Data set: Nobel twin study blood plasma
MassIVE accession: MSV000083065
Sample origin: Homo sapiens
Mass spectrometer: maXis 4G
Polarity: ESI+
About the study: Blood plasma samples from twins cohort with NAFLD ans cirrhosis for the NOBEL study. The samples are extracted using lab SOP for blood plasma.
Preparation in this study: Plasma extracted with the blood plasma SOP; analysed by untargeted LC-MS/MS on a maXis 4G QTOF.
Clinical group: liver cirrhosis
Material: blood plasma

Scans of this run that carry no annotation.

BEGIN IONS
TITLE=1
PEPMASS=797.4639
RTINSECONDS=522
797.465 100
795.592 8
794.607 11
782.567 5
551.316 7
550.320 5
511.289 8
483.261 5
184.074 49
124.998 9
END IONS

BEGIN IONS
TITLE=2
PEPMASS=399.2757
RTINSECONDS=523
399.277 100
381.265 39
357.226 43
339.222 47
321.219 25
313.206 32
237.998 21
171.105 27
143.107 20
125.000 30
END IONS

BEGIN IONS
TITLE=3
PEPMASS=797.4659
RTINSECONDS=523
797.469 100
795.565 7
794.618 10
639.404 6
525.315 4
513.355 5
511.292 15
483.260 5
191.017 4
184.075 60
END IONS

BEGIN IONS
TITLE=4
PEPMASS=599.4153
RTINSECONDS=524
599.419 100
513.343 13
325.239 10
258.176 9
257.176 25
239.163 25
189.113 20
171.103 29
153.092 10
125.096 20
END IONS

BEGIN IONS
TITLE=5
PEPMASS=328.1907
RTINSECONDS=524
328.191 100
326.382 5
313.137 24
285.157 23
263.080 29
245.069 21
227.059 33
209.047 18
189.114 7
189.042 5
END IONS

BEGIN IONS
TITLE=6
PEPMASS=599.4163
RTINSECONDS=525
599.416 100
596.390 15
513.345 12
409.254 12
257.174 16
239.162 12
171.101 32
154.099 10
153.090 10
125.098 10
END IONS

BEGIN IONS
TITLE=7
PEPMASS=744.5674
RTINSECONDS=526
185.074 4
184.073 100
86.097 5
END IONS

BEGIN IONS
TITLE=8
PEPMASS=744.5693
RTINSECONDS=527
744.579 21
185.079 6
184.073 100
125.001 6
END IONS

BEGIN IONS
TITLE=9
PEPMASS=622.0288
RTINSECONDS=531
622.031 100
620.446 5
619.442 6
541.002 4
540.001 9
351.957 5
292.925 4
285.951 4
227.926 4
184.075 13
END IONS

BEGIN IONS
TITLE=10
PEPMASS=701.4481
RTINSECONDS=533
684.436 10
683.436 32
513.340 11
428.278 9
427.271 28
258.178 5
257.176 25
189.112 8
184.074 100
171.102 14
END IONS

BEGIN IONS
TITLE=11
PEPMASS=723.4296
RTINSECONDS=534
723.430 100
585.932 3
535.330 3
507.287 4
361.269 4
337.272 10
271.131 6
185.080 5
184.075 16
125.097 4
END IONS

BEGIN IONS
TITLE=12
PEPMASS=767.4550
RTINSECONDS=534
767.455 100
765.435 2
764.554 3
763.590 2
539.328 2
453.250 3
186.077 3
185.080 3
184.074 34
125.000 2
END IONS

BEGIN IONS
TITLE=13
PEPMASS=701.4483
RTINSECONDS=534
683.438 10
427.267 7
337.274 4
257.176 7
185.077 5
184.074 100
171.101 8
125.002 5
86.096 4
END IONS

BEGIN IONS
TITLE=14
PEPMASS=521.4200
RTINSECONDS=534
521.417 100
519.409 22
519.385 16
503.403 23
501.399 15
345.277 14
207.176 17
189.164 23
184.075 23
123.117 14
END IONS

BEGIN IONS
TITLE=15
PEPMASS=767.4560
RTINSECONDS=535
767.456 100
764.563 1
763.607 2
539.311 1
525.302 2
507.298 2
493.282 1
485.324 1
185.077 2
184.074 21
END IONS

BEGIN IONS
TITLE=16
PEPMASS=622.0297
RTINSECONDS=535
622.029 100
620.194 4
558.022 4
540.010 14
477.993 8
331.954 5
311.950 4
291.944 6
287.959 4
225.930 4
END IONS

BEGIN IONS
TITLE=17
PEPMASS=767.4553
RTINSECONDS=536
767.455 100
764.566 2
579.352 2
539.318 3
493.279 2
453.245 3
185.076 3
184.073 24
171.100 2
125.000 2
END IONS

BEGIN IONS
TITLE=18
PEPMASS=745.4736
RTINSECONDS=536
728.470 11
727.465 23
641.391 6
471.296 6
315.218 6
257.174 13
229.145 11
185.078 7
184.073 100
124.999 7
END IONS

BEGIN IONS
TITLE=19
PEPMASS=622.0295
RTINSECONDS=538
622.028 100
619.439 8
540.006 11
477.988 4
309.953 5
274.933 7
248.915 4
245.934 4
184.079 7
140.070 4
END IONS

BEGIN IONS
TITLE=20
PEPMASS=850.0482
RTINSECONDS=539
850.059 19
808.999 15
808.001 100
635.959 6
563.958 7
543.965 7
340.230 7
319.940 10
185.081 7
184.073 28
END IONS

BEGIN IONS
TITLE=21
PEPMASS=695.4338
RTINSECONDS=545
695.433 100
693.409 4
666.260 2
504.381 2
381.285 2
279.273 2
185.075 5
184.070 21
177.114 3
125.004 3
END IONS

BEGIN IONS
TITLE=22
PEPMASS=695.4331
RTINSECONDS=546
695.433 100
693.406 7
692.428 4
557.256 3
531.262 3
517.177 3
439.230 3
337.272 6
184.073 31
124.997 3
END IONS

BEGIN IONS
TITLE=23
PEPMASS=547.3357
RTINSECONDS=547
510.284 8
509.281 17
488.301 30
487.298 100
432.237 11
431.238 21
376.176 24
375.174 84
319.111 40
263.047 45
END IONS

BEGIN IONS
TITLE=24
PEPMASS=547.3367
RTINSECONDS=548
509.283 20
488.301 23
487.299 100
432.237 11
431.237 23
376.176 20
375.173 80
319.110 39
264.052 8
263.048 28
END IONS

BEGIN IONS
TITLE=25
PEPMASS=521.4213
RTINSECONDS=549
521.419 100
389.346 14
348.298 23
347.295 55
243.213 12
207.176 20
184.072 25
139.110 12
135.114 13
107.084 22
END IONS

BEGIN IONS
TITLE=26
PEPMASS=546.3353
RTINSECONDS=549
509.274 11
488.303 32
487.298 100
432.241 12
431.238 44
376.175 21
375.173 88
320.114 17
319.108 38
263.048 49
END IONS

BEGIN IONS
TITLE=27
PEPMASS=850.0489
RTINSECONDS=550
850.042 20
809.009 11
808.003 100
471.965 5
250.914 7
245.937 11
228.914 11
227.926 5
225.936 8
184.073 40
END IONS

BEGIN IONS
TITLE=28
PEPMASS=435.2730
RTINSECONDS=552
435.273 100
433.294 5
417.279 3
381.273 3
367.187 3
192.995 2
173.009 2
163.014 3
133.102 3
95.083 4
END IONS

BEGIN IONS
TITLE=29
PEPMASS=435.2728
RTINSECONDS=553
435.272 100
433.271 2
433.185 2
415.349 5
349.325 2
209.075 2
203.000 2
185.047 2
183.097 2
123.116 2
END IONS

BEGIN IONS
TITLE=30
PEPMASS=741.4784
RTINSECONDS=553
741.482 67
427.263 6
409.267 6
257.176 17
239.166 11
221.154 6
184.074 100
171.104 6
153.091 11
125.097 9
END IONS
